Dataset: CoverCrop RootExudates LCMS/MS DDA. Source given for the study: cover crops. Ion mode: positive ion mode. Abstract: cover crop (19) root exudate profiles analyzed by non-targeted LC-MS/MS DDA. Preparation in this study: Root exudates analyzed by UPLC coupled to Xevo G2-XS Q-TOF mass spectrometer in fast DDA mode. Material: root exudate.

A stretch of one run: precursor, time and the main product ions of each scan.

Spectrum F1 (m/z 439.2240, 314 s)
439.226 (100.0)
436.245 (12.3)
422.302 (10.1)
403.310 (7.9)
336.068 (6.2)
314.061 (7.8)
270.062 (10.4)
240.147 (11.4)
231.151 (8.4)
219.174 (9.5)
201.065 (10.1)
200.128 (7.1)
199.102 (7.8)
188.109 (9.0)
167.087 (9.5)
161.062 (8.1)
161.055 (9.1)
157.051 (18.8)
157.044 (6.4)
151.088 (6.6)
149.039 (10.1)
145.101 (7.3)
135.086 (6.5)
133.085 (20.6)
122.063 (8.5)
111.042 (6.2)
99.013 (7.8)
89.061 (28.7)

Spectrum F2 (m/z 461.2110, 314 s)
445.170 (48.2)
444.212 (87.1)
416.255 (51.8)
399.228 (48.8)
387.107 (57.6)
384.215 (50.6)
380.252 (81.2)
379.121 (53.8)
361.217 (49.4)
353.201 (61.2)
351.167 (47.1)
336.267 (49.4)
333.189 (69.4)
289.154 (65.9)
250.123 (76.5)
250.105 (47.1)
238.978 (48.2)
217.124 (98.9)
184.131 (84.7)
173.058 (62.3)
172.110 (100.0)
169.091 (75.3)
161.065 (61.2)
155.130 (75.8)
148.064 (55.3)
130.047 (48.2)
127.071 (61.2)
117.078 (89.4)

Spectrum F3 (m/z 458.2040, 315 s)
441.193 (34.6)
440.259 (33.8)
435.733 (34.6)
423.246 (34.6)
422.310 (65.9)
422.292 (34.6)
415.264 (33.8)
414.266 (56.2)
414.198 (33.8)
395.136 (36.3)
358.188 (45.9)
341.052 (52.8)
321.271 (62.3)
296.100 (51.9)
295.037 (100.0)
294.102 (33.8)
283.122 (48.5)
263.219 (34.6)
250.144 (46.7)
248.199 (51.9)
246.172 (43.3)
231.093 (42.4)
208.131 (38.9)
207.071 (42.4)
149.026 (52.8)
141.139 (44.1)
125.041 (40.7)
111.048 (32.9)

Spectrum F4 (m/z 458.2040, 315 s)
458.202 (54.3)
441.267 (57.9)
429.243 (100.0)
423.238 (40.0)
422.378 (45.3)
410.251 (36.8)
400.197 (42.1)
388.248 (41.0)
358.175 (50.5)
336.215 (41.0)
291.069 (47.3)
277.227 (52.6)
274.128 (41.0)
265.113 (50.5)
256.103 (33.7)
245.040 (32.6)
201.197 (43.1)
197.119 (32.6)
196.941 (37.9)
192.117 (38.9)
173.111 (60.0)
173.083 (42.1)
170.116 (33.7)
149.024 (33.7)
135.082 (50.5)
114.098 (58.9)
112.121 (71.4)
100.117 (34.7)

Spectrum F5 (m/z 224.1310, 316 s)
222.128 (4.2)
210.124 (16.7)
209.121 (100.0)
208.111 (58.4)
196.120 (6.4)
195.109 (10.5)
194.109 (3.4)
165.066 (6.4)
152.067 (5.1)
125.068 (6.4)
125.059 (14.4)
124.077 (4.2)
114.098 (3.4)
114.092 (3.8)
114.086 (5.1)
98.966 (3.2)
97.975 (3.9)
97.969 (7.9)
97.945 (6.3)
97.065 (5.1)
96.083 (11.6)
91.053 (4.2)
83.088 (10.7)
79.054 (6.6)
72.081 (3.1)
69.072 (6.9)

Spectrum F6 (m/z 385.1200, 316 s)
334.052 (4.1)
300.130 (4.6)
300.113 (8.2)
299.133 (10.0)
299.111 (100.0)
282.110 (3.8)
282.099 (3.2)
281.100 (94.1)
264.093 (6.4)
214.079 (6.3)
213.074 (91.0)
200.172 (3.5)
195.063 (55.6)
188.095 (3.5)
161.060 (10.2)
127.039 (12.9)
119.055 (3.6)

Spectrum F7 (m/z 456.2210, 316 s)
438.257 (3.8)
413.263 (26.9)
412.260 (100.0)
394.248 (3.1)
380.234 (5.0)
339.110 (3.1)
329.138 (3.7)
303.177 (4.1)
285.162 (3.8)
248.182 (3.2)
247.195 (10.3)
247.183 (19.8)
178.094 (3.1)
178.083 (4.5)
161.068 (3.5)
138.091 (4.5)
112.109 (4.1)

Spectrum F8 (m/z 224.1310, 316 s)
210.125 (9.0)
209.119 (100.0)
208.112 (71.1)
196.169 (4.0)
196.115 (3.8)
196.102 (3.2)
195.105 (8.3)
194.096 (5.0)
142.086 (3.7)
125.063 (8.1)
124.076 (4.4)
119.087 (4.3)
114.099 (11.4)
114.091 (7.9)
111.024 (3.2)
105.041 (3.3)
97.976 (4.5)
97.968 (6.4)
97.065 (4.4)
96.082 (17.4)
83.086 (8.0)
81.073 (4.3)
79.060 (3.5)
79.053 (8.6)
77.039 (4.4)

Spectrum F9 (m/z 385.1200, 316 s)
345.131 (4.6)
300.115 (4.1)
299.135 (5.2)
299.112 (64.6)
282.101 (6.0)
281.100 (67.6)
251.122 (5.1)
214.080 (5.8)
213.073 (100.0)
196.069 (4.8)
195.062 (61.4)
161.059 (3.2)
133.066 (3.3)
127.039 (4.2)
91.053 (7.0)

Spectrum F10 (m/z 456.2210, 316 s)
413.263 (25.0)
412.258 (100.0)
382.233 (4.5)
380.229 (5.1)
285.163 (3.7)
248.190 (3.2)
247.192 (7.9)
247.178 (13.9)
241.067 (4.7)
138.098 (3.1)

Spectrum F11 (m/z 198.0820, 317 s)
181.085 (3.3)
171.047 (6.6)
171.040 (4.4)
169.060 (3.9)
128.064 (8.1)
127.055 (7.4)
116.976 (7.3)
115.056 (23.2)
115.049 (12.1)
99.011 (64.1)
99.004 (18.5)
98.032 (18.4)
98.024 (100.0)
83.085 (18.5)
81.016 (4.1)
80.014 (4.8)
71.013 (3.7)
70.031 (8.1)
70.025 (4.9)
55.055 (3.1)

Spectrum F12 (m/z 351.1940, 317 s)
334.259 (7.9)
333.255 (23.5)
269.189 (24.0)
252.194 (3.3)
252.183 (6.2)
251.176 (100.0)
234.170 (3.9)
233.167 (52.8)
114.097 (3.2)

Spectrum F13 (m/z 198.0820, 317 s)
156.094 (3.2)
127.056 (13.9)
116.981 (5.0)
116.975 (5.3)
115.055 (21.4)
99.016 (5.0)
99.008 (36.0)
98.024 (100.0)
83.091 (9.2)
80.016 (9.8)
80.011 (4.5)
70.029 (15.9)

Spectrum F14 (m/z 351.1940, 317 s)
334.264 (3.4)
334.230 (4.3)
333.256 (22.8)
277.116 (3.1)
270.192 (8.4)
269.187 (37.4)
252.191 (3.3)
252.180 (12.9)
251.176 (100.0)
234.169 (8.1)
233.166 (69.4)
223.190 (3.7)
223.180 (4.9)

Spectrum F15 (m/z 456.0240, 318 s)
439.278 (8.8)
413.262 (32.4)
412.264 (73.8)
380.251 (14.0)
374.046 (21.4)
374.026 (100.0)
350.076 (11.2)
339.133 (14.6)
339.119 (14.1)
332.099 (14.7)
329.202 (11.8)
329.140 (22.5)
328.201 (25.9)
328.191 (53.8)
311.141 (17.3)
311.128 (24.2)
249.160 (9.9)
247.182 (15.3)
247.127 (8.5)
246.110 (11.6)
228.108 (21.4)
228.096 (21.7)
175.139 (10.1)
147.089 (10.3)
138.093 (15.2)
135.085 (16.9)
126.094 (9.4)
112.112 (9.0)

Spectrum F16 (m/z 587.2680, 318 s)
570.395 (25.8)
569.361 (22.2)
560.317 (32.1)
559.302 (83.3)
559.282 (51.8)
522.626 (23.2)
514.352 (28.8)
493.734 (24.2)
457.692 (21.7)
453.252 (30.3)
441.750 (25.8)
440.153 (31.8)
435.215 (41.8)
435.203 (37.4)
434.225 (70.8)
434.209 (100.0)
428.839 (26.8)
422.214 (58.1)
408.140 (44.0)
406.211 (42.4)
381.225 (22.2)
358.208 (26.3)
330.085 (24.2)
310.175 (33.9)
284.211 (50.0)
247.175 (24.8)
171.076 (30.3)
114.093 (28.7)

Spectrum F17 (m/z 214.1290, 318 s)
200.136 (7.6)
199.141 (37.5)
199.132 (50.6)
198.127 (23.0)
186.134 (4.4)
186.125 (8.4)
186.116 (5.5)
185.119 (100.0)
184.124 (33.5)
184.118 (57.4)
184.109 (62.2)
171.100 (6.6)
170.097 (15.6)
158.097 (13.7)
157.092 (8.0)
157.081 (5.3)
154.072 (5.4)
144.083 (3.9)
143.076 (5.5)
141.075 (5.6)
133.072 (4.1)
131.094 (4.6)
131.089 (6.2)
130.078 (3.3)
115.056 (6.1)
111.088 (4.2)
105.077 (3.8)
73.004 (6.7)

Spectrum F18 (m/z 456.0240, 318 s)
439.235 (10.2)
420.291 (14.0)
412.263 (27.1)
392.153 (11.5)
382.214 (12.1)
374.026 (100.0)
367.241 (8.1)
329.188 (14.1)
329.152 (13.5)
328.201 (51.8)
328.186 (42.6)
247.178 (14.9)
246.113 (22.2)
243.181 (12.1)
232.086 (10.3)
230.158 (15.0)
228.119 (11.5)
228.106 (45.1)
228.094 (12.9)
198.088 (9.4)
190.055 (8.7)
189.093 (8.5)
177.117 (8.5)
160.079 (12.9)
149.021 (10.3)
121.032 (10.3)
107.088 (17.2)
96.053 (8.8)

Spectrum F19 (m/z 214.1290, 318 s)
200.140 (4.8)
199.139 (31.7)
198.137 (20.1)
198.124 (19.8)
186.129 (21.8)
185.128 (33.8)
185.118 (100.0)
184.112 (79.1)
181.070 (3.3)
171.103 (15.7)
170.102 (7.5)
170.093 (4.6)
158.083 (3.9)
157.089 (14.3)
154.066 (4.0)
131.928 (5.4)
131.086 (6.9)
128.075 (4.4)
108.964 (4.8)
91.058 (4.6)
90.905 (4.4)
81.077 (5.1)

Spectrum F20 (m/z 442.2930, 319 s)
442.287 (20.0)
406.738 (5.7)
370.268 (28.9)
370.247 (6.0)
352.250 (16.3)
346.036 (5.2)
343.210 (6.3)
300.097 (5.3)
299.135 (5.9)
298.257 (5.5)
297.263 (5.8)
297.251 (36.5)
291.203 (8.1)
282.262 (5.4)
269.105 (5.6)
269.094 (8.5)
263.206 (10.0)
256.209 (5.9)
256.194 (34.4)
238.182 (8.1)
237.072 (7.6)
230.069 (5.5)
229.069 (100.0)
224.144 (6.8)
215.092 (5.8)
143.053 (5.4)
114.090 (26.6)
100.113 (12.8)

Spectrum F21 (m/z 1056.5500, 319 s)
1056.560 (18.0)
774.413 (3.5)
633.173 (3.7)
601.442 (3.3)
425.377 (4.8)
408.396 (7.0)
408.370 (21.6)
407.366 (86.0)
353.086 (6.3)
353.073 (16.1)
335.069 (5.9)
280.093 (5.2)
269.065 (3.3)
229.187 (3.0)
135.049 (4.5)
134.044 (100.0)
129.061 (5.0)
116.035 (5.4)

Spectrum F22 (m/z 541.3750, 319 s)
525.376 (10.2)
524.402 (36.1)
524.380 (29.8)
523.379 (66.0)
507.153 (9.2)
414.336 (51.6)
411.288 (33.9)
410.312 (12.5)
409.124 (10.5)
397.343 (10.5)
397.312 (11.4)
393.280 (24.2)
341.272 (18.8)
341.247 (100.0)
340.265 (55.2)
323.235 (19.7)
266.219 (10.2)
241.168 (12.3)
228.168 (31.2)
227.178 (19.8)
211.151 (10.9)
210.164 (13.3)
210.152 (22.0)
210.144 (11.4)
196.171 (19.0)
162.069 (9.7)
114.099 (10.3)
114.092 (26.9)

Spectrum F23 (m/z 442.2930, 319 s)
425.276 (3.8)
397.141 (4.8)
370.258 (24.6)
353.235 (5.0)
352.255 (13.6)
352.243 (8.3)
311.235 (4.8)
298.253 (5.5)
297.260 (13.7)
297.187 (8.8)
281.230 (4.9)
280.224 (10.1)
277.242 (5.4)
261.139 (4.5)
257.189 (5.1)
256.201 (11.9)
256.190 (10.2)
229.071 (100.0)
200.169 (4.4)
194.043 (3.8)
142.127 (4.4)
127.127 (4.2)
117.140 (4.2)
115.097 (4.2)
114.100 (8.2)
114.091 (22.6)
112.112 (6.7)
55.056 (5.1)

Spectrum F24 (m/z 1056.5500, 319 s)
1046.828 (3.6)
1007.655 (5.6)
983.535 (3.9)
814.464 (5.2)
734.492 (4.3)
696.705 (4.4)
632.157 (3.4)
611.742 (4.3)
583.411 (4.3)
554.320 (6.9)
499.141 (4.0)
408.373 (30.9)
407.392 (17.5)
407.368 (71.7)
353.072 (29.2)
335.067 (5.2)
317.049 (8.4)
281.109 (3.7)
280.118 (16.8)
280.106 (25.2)
262.090 (3.4)
205.195 (6.2)
189.169 (3.9)
141.031 (3.7)
136.050 (4.6)
134.045 (100.0)
116.033 (6.6)
88.042 (5.4)

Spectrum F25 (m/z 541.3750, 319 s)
541.382 (42.1)
524.391 (24.8)
524.367 (44.2)
523.396 (29.9)
523.357 (16.9)
415.343 (33.8)
414.346 (35.1)
414.330 (32.4)
413.993 (28.8)
412.290 (30.1)
411.289 (17.1)
411.279 (28.3)
393.280 (32.8)
392.286 (19.8)
379.311 (14.8)
341.252 (100.0)
341.240 (44.8)
340.258 (55.6)
339.278 (23.6)
323.239 (48.3)
301.253 (22.7)
284.226 (20.0)
266.212 (37.4)
241.155 (57.0)
228.164 (26.4)
210.154 (20.1)
196.167 (15.1)
114.093 (87.3)

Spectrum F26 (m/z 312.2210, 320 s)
253.144 (3.8)
231.179 (3.1)
231.118 (10.1)
231.104 (6.8)
230.178 (14.8)
230.112 (10.3)
213.183 (5.4)
213.017 (4.6)
212.164 (36.5)
195.157 (5.8)
194.155 (100.0)
177.145 (3.3)
176.142 (3.9)
174.129 (5.2)
169.072 (4.6)
166.160 (6.1)
159.120 (5.7)
157.108 (5.2)
149.034 (4.3)
147.118 (3.6)
132.012 (3.6)
132.003 (7.2)
125.098 (4.5)
119.086 (3.7)
111.054 (4.9)
100.112 (3.0)
91.058 (3.3)
83.086 (4.1)

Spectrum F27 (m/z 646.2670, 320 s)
629.386 (24.2)
624.084 (28.1)
597.379 (21.8)
583.267 (26.9)
582.372 (17.6)
570.553 (20.8)
519.107 (15.7)
454.347 (26.9)
453.341 (50.7)
435.351 (15.9)
435.329 (30.1)
423.333 (23.0)
408.336 (20.1)
407.335 (19.7)
351.080 (18.8)
331.764 (19.1)
311.203 (16.2)
299.205 (20.8)
299.191 (43.9)
290.692 (35.7)
290.185 (46.0)
248.183 (15.4)
189.173 (32.6)
177.039 (15.2)
159.031 (82.7)
145.050 (60.9)
141.028 (43.7)
141.018 (100.0)

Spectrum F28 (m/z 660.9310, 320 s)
653.865 (75.0)
652.891 (63.2)
640.367 (75.0)
639.443 (72.1)
622.352 (54.4)
611.670 (94.1)
607.246 (50.0)
594.413 (63.2)
582.915 (79.4)
563.286 (70.6)
560.354 (100.0)
554.178 (54.4)
537.248 (51.5)
533.239 (54.4)
512.204 (50.0)
504.165 (48.5)
465.201 (48.5)
464.225 (50.0)
450.249 (57.3)
442.208 (54.4)
441.116 (52.9)
396.799 (63.2)
364.227 (58.8)
333.108 (48.5)
325.107 (48.5)
269.190 (69.1)
240.113 (61.8)
182.085 (48.5)

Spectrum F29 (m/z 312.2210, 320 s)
231.107 (14.1)
230.122 (4.7)
229.113 (3.3)
213.168 (7.3)
213.018 (5.5)
212.169 (18.6)
212.157 (7.6)
195.155 (4.1)
194.165 (27.7)
194.155 (100.0)
166.163 (4.3)
159.114 (7.2)
147.051 (3.4)
137.105 (8.0)
135.123 (4.3)
135.117 (5.1)
132.009 (3.7)
132.001 (9.8)

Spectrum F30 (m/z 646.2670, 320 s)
628.277 (16.4)
628.183 (14.5)
586.283 (15.8)
565.909 (18.2)
510.380 (16.7)
508.363 (20.7)
505.255 (14.2)
454.334 (22.3)
453.330 (35.3)
435.346 (45.8)
435.322 (39.6)
425.361 (22.9)
387.056 (26.0)
342.077 (16.1)
297.190 (15.5)
291.700 (15.5)
291.195 (17.0)
290.689 (21.6)
290.184 (100.0)
262.155 (17.3)
235.137 (17.6)
205.163 (14.2)
161.126 (14.5)
159.038 (16.4)
145.052 (57.2)
141.020 (90.0)
127.043 (14.8)
97.033 (14.5)

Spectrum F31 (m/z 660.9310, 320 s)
639.904 (48.7)
639.407 (47.5)
621.312 (50.0)
618.310 (45.0)
617.254 (56.2)
572.776 (100.0)
554.500 (45.0)
540.619 (46.2)
522.350 (47.5)
517.886 (61.2)
517.368 (50.0)
483.035 (47.5)
422.152 (43.7)
407.720 (95.0)
270.108 (43.7)
264.054 (83.7)
250.195 (52.5)
139.096 (50.0)
103.040 (48.7)

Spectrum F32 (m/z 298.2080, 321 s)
281.047 (4.0)
271.107 (3.5)
267.064 (3.6)
257.047 (3.3)
234.147 (3.7)
232.095 (4.4)
216.147 (3.6)
185.149 (3.8)
185.135 (5.9)
184.133 (100.0)
182.059 (3.3)
172.138 (7.6)
170.110 (4.2)
166.124 (8.3)
166.078 (3.9)
137.108 (5.6)
137.021 (3.3)
135.079 (4.4)
134.065 (3.6)
122.097 (3.4)
122.064 (4.0)
114.092 (3.3)
107.088 (3.9)
105.073 (3.5)
102.054 (22.5)
96.055 (3.7)
84.049 (21.9)
84.042 (22.8)

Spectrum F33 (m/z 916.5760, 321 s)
916.573 (100.0)
900.571 (8.7)
900.534 (7.1)
899.562 (9.4)
899.532 (9.5)
816.346 (1.9)
801.576 (2.1)
791.624 (1.9)
742.047 (1.8)
726.495 (1.9)
689.228 (2.0)
674.974 (2.9)
646.270 (1.9)
441.275 (1.9)
397.256 (3.7)
353.219 (3.4)
309.189 (2.4)
265.170 (2.6)
221.152 (2.8)
221.137 (3.2)
219.112 (2.3)
177.116 (2.5)
177.109 (5.6)
139.078 (1.7)
133.099 (2.5)
133.088 (17.7)
133.080 (3.7)
89.061 (6.0)

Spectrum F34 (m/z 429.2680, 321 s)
411.257 (4.6)
411.244 (4.8)
389.255 (5.3)
383.172 (11.1)
376.258 (6.5)
368.157 (4.4)
367.213 (5.8)
349.199 (8.0)
348.196 (6.5)
274.105 (4.4)
273.096 (4.6)
271.161 (4.3)
264.207 (6.4)
262.134 (8.4)
261.181 (9.2)
235.163 (5.0)
226.197 (9.2)
215.069 (7.4)
215.054 (12.7)
173.099 (5.9)
166.091 (4.9)
147.077 (4.4)
141.018 (5.2)
132.102 (11.2)
120.095 (10.7)
114.098 (25.4)
114.092 (100.0)
111.050 (5.5)

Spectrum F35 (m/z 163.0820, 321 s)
144.038 (6.1)
135.122 (6.6)
132.057 (7.8)
130.076 (25.8)
129.077 (7.6)
129.067 (15.2)
128.061 (10.6)
126.052 (12.1)
121.069 (8.6)
117.071 (27.9)
115.056 (36.1)
113.041 (8.3)
110.076 (11.1)
107.050 (6.6)
105.074 (34.0)
105.065 (29.9)
105.037 (22.2)
103.054 (13.9)
97.033 (6.3)
91.061 (17.7)
91.054 (100.0)
89.038 (6.6)
81.072 (21.5)
79.059 (22.2)
79.053 (21.0)
78.046 (6.3)
77.039 (40.9)
50.018 (6.1)

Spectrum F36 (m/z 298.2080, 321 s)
298.206 (8.8)
240.111 (5.9)
237.037 (5.5)
234.979 (9.0)
234.071 (5.6)
216.138 (12.0)
211.063 (6.4)
194.098 (6.3)
184.135 (100.0)
177.071 (10.7)
174.097 (5.8)
166.124 (15.2)
158.120 (8.0)
153.131 (10.6)
137.027 (7.7)
133.104 (6.7)
131.050 (5.9)
130.072 (9.6)
122.097 (19.9)
109.102 (14.9)
107.091 (8.3)
102.058 (14.2)
95.090 (7.4)
95.081 (5.3)
91.053 (10.4)
84.050 (40.6)
84.044 (11.8)
80.051 (7.1)

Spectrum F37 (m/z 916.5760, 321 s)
916.563 (100.0)
908.795 (4.7)
906.398 (3.6)
900.552 (7.7)
900.529 (14.0)
899.547 (35.0)
892.925 (5.1)
856.549 (4.0)
807.243 (4.4)
789.312 (5.9)
732.427 (5.4)
724.463 (4.3)
706.448 (8.1)
685.876 (3.7)
596.263 (3.6)
563.318 (3.4)
553.148 (6.5)
445.358 (3.6)
441.276 (4.1)
311.253 (3.2)
265.173 (4.5)
255.820 (4.0)
177.115 (19.7)
175.096 (6.2)
133.089 (23.8)
133.082 (6.3)
89.068 (6.0)
89.061 (3.7)

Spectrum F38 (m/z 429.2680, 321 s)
415.167 (15.6)
384.245 (6.8)
383.178 (15.6)
371.152 (9.1)
371.078 (7.5)
351.055 (10.9)
348.177 (8.0)
330.138 (8.7)
329.193 (11.1)
329.146 (11.7)
319.120 (10.7)
301.115 (8.6)
292.180 (7.5)
285.200 (11.8)
268.093 (8.2)
267.032 (6.6)
259.872 (9.3)
232.172 (11.8)
212.134 (9.9)
183.111 (11.8)
171.121 (6.8)
164.033 (6.6)
145.029 (6.6)
121.067 (6.8)
114.091 (100.0)
112.117 (7.9)
100.110 (13.8)
55.059 (12.5)

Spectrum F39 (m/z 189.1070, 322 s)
187.122 (9.0)
173.108 (4.0)
172.086 (3.4)
171.119 (3.9)
162.115 (9.2)
162.105 (4.3)
161.109 (100.0)
159.088 (4.0)
148.100 (6.8)
147.092 (12.8)
146.081 (4.2)
145.069 (4.4)
144.085 (5.5)
144.077 (5.5)
133.078 (4.2)
123.092 (3.9)
121.092 (5.1)
120.082 (4.9)
117.072 (3.8)
108.082 (4.0)
106.063 (7.0)
105.069 (5.3)
105.039 (5.2)
94.068 (6.1)
91.057 (8.5)
91.051 (5.9)
81.070 (5.3)
79.057 (5.8)

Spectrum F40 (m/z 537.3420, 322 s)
472.327 (8.2)
471.825 (21.9)
471.324 (6.5)
465.333 (10.5)
464.799 (7.9)
456.185 (5.1)
454.343 (7.3)
437.093 (5.1)
417.301 (5.6)
408.791 (5.3)
408.291 (16.2)
383.818 (6.2)
351.735 (13.5)
349.243 (10.5)
342.085 (5.5)
323.239 (5.8)
305.158 (100.0)
295.211 (5.1)
282.173 (6.3)
279.197 (5.1)
277.154 (6.3)
236.142 (8.0)
228.156 (5.4)
210.152 (10.5)
210.143 (6.5)
209.163 (6.8)
140.076 (6.8)
91.055 (5.1)

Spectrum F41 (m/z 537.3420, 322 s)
537.342 (5.5)
520.349 (6.8)
519.309 (4.7)
485.111 (5.9)
479.129 (5.7)
473.852 (8.3)
466.331 (9.4)
464.832 (13.3)
464.815 (13.7)
456.220 (6.3)
455.123 (4.8)
446.294 (6.2)
443.492 (10.2)
436.215 (5.7)
422.220 (5.4)
408.780 (5.9)
408.275 (6.2)
352.752 (4.7)
352.239 (6.5)
351.741 (7.8)
349.180 (9.3)
306.165 (19.1)
305.159 (100.0)
240.136 (8.6)
228.162 (8.7)
210.157 (6.7)
114.097 (12.4)
114.090 (10.8)

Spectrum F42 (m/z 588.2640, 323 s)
588.271 (100.0)
577.436 (42.4)
571.235 (30.1)
512.619 (31.9)
499.183 (30.1)
454.233 (72.5)
441.374 (43.6)
430.275 (28.9)
428.235 (31.9)
424.371 (34.4)
423.365 (88.4)
324.762 (40.5)
287.174 (28.9)
257.229 (28.2)
246.142 (48.5)
229.203 (36.2)
221.084 (62.0)
221.074 (42.4)
217.191 (41.2)
205.200 (52.8)
203.179 (55.2)
203.070 (59.7)
159.040 (45.4)
159.030 (30.1)
142.053 (76.3)
142.045 (36.1)
141.027 (45.8)
141.020 (63.2)

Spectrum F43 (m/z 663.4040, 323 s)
647.295 (30.0)
646.372 (27.1)
645.345 (65.0)
619.258 (27.1)
562.010 (32.2)
555.586 (46.9)
537.916 (23.8)
535.346 (74.6)
534.287 (42.4)
528.352 (22.0)
520.776 (23.8)
517.311 (25.4)
478.879 (31.1)
463.994 (35.6)
435.216 (22.6)
370.081 (22.0)
343.207 (22.6)
334.131 (34.5)
305.105 (26.6)
301.141 (36.2)
283.178 (32.2)
279.066 (26.6)
261.087 (22.0)
216.142 (20.9)
177.112 (66.1)
133.088 (100.0)
99.077 (23.2)
89.060 (45.8)

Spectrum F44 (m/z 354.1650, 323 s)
319.110 (39.6)
295.111 (39.6)
283.060 (62.5)
277.090 (62.5)
274.164 (56.3)
263.207 (37.5)
259.057 (39.6)
255.094 (82.0)
255.063 (33.3)
248.176 (46.9)
220.002 (44.8)
169.156 (49.0)
157.085 (29.2)
149.024 (30.2)
146.061 (47.9)
138.128 (31.3)
136.052 (29.2)
133.063 (39.6)
132.043 (34.4)
128.019 (38.6)
126.093 (45.8)
121.097 (46.9)
119.095 (30.2)
114.096 (100.0)
85.044 (41.7)
80.052 (43.8)
77.041 (70.8)
69.072 (32.3)

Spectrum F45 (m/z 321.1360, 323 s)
303.223 (44.6)
303.170 (27.9)
303.158 (100.0)
267.058 (24.0)
264.137 (50.7)
264.124 (33.9)
263.128 (48.6)
247.183 (26.0)
239.080 (24.0)
219.108 (28.6)
205.136 (22.0)
204.109 (22.0)
204.065 (28.0)
196.014 (29.3)
180.071 (55.3)
166.022 (24.0)
166.011 (80.6)
153.989 (28.6)
148.083 (65.3)
121.060 (27.3)
120.084 (32.0)
119.094 (36.0)
119.087 (54.6)
109.097 (22.0)
107.053 (23.3)
93.076 (49.5)
93.069 (32.2)
91.054 (28.6)

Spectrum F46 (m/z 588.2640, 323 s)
553.329 (36.3)
489.160 (35.4)
454.239 (76.5)
453.355 (39.7)
424.377 (78.1)
423.378 (43.9)
411.331 (43.1)
396.435 (45.6)
396.129 (43.1)
369.212 (38.8)
331.266 (36.3)
317.057 (39.0)
245.171 (37.1)
203.069 (100.0)
202.098 (38.8)
189.167 (50.6)
185.066 (62.4)
182.146 (35.4)
167.043 (44.7)
159.031 (78.5)
145.105 (92.9)
142.060 (63.4)
142.051 (87.0)
142.018 (36.3)
141.031 (35.5)
141.024 (63.4)
131.036 (65.8)
86.101 (54.0)

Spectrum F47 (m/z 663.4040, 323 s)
647.380 (34.3)
646.451 (55.8)
633.218 (28.4)
617.352 (21.3)
573.214 (41.6)
541.277 (19.3)
540.152 (34.0)
536.388 (28.9)
515.117 (35.0)
473.227 (22.8)
457.313 (19.3)
439.295 (23.4)
424.225 (27.9)
389.279 (29.4)
369.080 (20.3)
356.263 (35.5)
354.231 (28.9)
249.172 (21.3)
247.201 (25.9)
221.143 (30.5)
197.178 (23.9)
187.138 (45.7)
156.105 (19.8)
136.084 (36.6)
134.089 (21.8)
133.085 (100.0)
99.045 (40.4)
89.060 (53.3)

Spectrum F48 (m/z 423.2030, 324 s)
423.198 (18.9)
406.195 (8.1)
379.210 (5.8)
324.114 (5.8)
306.052 (4.9)
295.159 (7.6)
295.139 (15.1)
294.113 (8.1)
285.154 (8.3)
284.218 (6.0)
273.202 (8.1)
229.049 (9.3)
228.196 (7.2)
228.156 (4.8)
203.188 (10.7)
166.092 (6.6)
165.133 (7.3)
165.079 (8.3)
164.072 (20.4)
161.060 (100.0)
147.120 (7.4)
145.100 (4.8)
135.119 (4.8)
133.102 (8.5)
133.072 (7.0)
123.081 (5.3)
122.062 (5.3)
118.073 (5.5)

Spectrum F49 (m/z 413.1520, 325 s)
396.221 (40.2)
395.261 (43.5)
385.066 (69.6)
292.135 (63.0)
289.094 (79.3)
286.188 (64.1)
286.073 (37.0)
286.018 (42.4)
267.145 (46.8)
267.119 (51.1)
246.172 (100.0)
240.202 (35.9)
240.149 (37.0)
238.177 (39.1)
229.051 (37.0)
203.127 (35.9)
201.076 (41.3)
196.169 (44.6)
194.155 (35.9)
171.110 (35.9)
169.051 (37.0)
166.124 (40.2)
149.025 (41.3)
148.046 (50.0)
141.120 (45.7)
130.076 (38.0)
114.094 (44.6)
83.087 (41.3)

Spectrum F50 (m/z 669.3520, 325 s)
661.768 (59.2)
655.375 (89.8)
653.151 (89.8)
648.928 (93.9)
639.321 (79.6)
638.941 (81.6)
638.353 (100.0)
638.267 (67.3)
631.137 (87.8)
629.018 (65.3)
608.909 (59.2)
535.330 (61.2)
535.241 (93.9)
535.180 (59.2)
522.274 (87.8)
493.962 (71.5)
441.108 (61.2)
432.176 (69.4)
410.224 (95.9)
393.063 (87.8)
383.249 (87.8)
364.129 (91.8)
352.217 (69.4)
307.074 (71.5)
292.073 (85.7)
285.177 (67.3)
190.066 (75.5)
85.029 (67.3)

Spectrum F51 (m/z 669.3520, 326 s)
655.171 (58.2)
628.698 (49.4)
605.912 (87.3)
597.615 (57.0)
589.321 (41.8)
587.414 (100.0)
577.232 (55.7)
571.369 (41.8)
540.460 (45.6)
530.648 (41.8)
524.445 (69.6)
523.289 (45.6)
512.294 (79.7)
508.210 (51.9)
497.178 (48.1)
492.926 (63.3)
454.348 (49.4)
452.271 (58.2)
412.305 (46.9)
412.231 (68.4)
385.167 (59.5)
378.222 (48.1)
358.250 (44.3)
349.195 (44.3)
345.053 (100.0)
191.042 (41.8)
164.063 (51.9)
163.041 (43.1)
